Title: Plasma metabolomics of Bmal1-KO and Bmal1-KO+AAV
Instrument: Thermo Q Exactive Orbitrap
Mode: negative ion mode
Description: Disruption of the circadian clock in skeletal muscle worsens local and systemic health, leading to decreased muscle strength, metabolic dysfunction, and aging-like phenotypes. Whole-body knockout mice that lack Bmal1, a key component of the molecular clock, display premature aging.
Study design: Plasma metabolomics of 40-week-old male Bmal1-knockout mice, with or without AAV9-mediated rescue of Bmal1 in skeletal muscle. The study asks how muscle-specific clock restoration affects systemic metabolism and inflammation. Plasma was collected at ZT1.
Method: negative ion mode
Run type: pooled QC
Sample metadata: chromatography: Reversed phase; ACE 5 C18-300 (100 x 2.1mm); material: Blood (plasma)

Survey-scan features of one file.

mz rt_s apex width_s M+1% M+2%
92.007 355 7.2e4 7 - -
72.992 358 1.2e5 10 - -
118.998 358 4.8e4 46 - -
92.006 358 7.0e4 4 - -
205.035 361 5.8e4 3 9 -
111.009 361 2.5e4 23 - -
92.006 362 7.5e4 2 - -
238.931 362 3.9e4 161 - -
92.007 364 6.8e4 3 - -
196.984 365 2.8e4 30 - -
250.075 367 5.3e4 3 13 -
92.007 369 7.5e4 13 - -
520.910 369 2.0e4 128 - -
324.123 370 9.3e4 2 16 -
314.094 370 6.9e4 2 13 34
389.150 371 1.7e5 2 18 5
406.140 371 4.3e4 2 20 -
457.137 371 3.8e4 3 25 -
452.922 371 3.0e4 133 - -
221.104 371 3.0e4 2 - -
343.144 372 1.0e5 2 17 -
306.920 373 2.7e4 160 - -
148.949 374 2.7e4 162 - -
316.947 375 1.1e5 161 7 -
384.935 375 4.6e4 133 - -
103.003 376 8.4e4 60 - -
118.014 376 4.3e4 59 - -
283.120 376 4.4e4 3 22 -
160.842 377 8.7e4 1 - -
162.839 377 8.2e4 1 - -
92.927 377 2.8e4 3 - -
94.925 377 2.1e4 1 - -
112.004 378 3.6e4 63 - -
378.918 378 3.5e4 159 - -
169.025 378 2.3e4 71 - -
88.004 378 1.7e5 95 - -
72.992 378 1.5e5 65 - -
132.030 378 3.0e4 78 - -
85.004 378 2.6e4 52 - -
224.999 380 3.3e4 7 - -
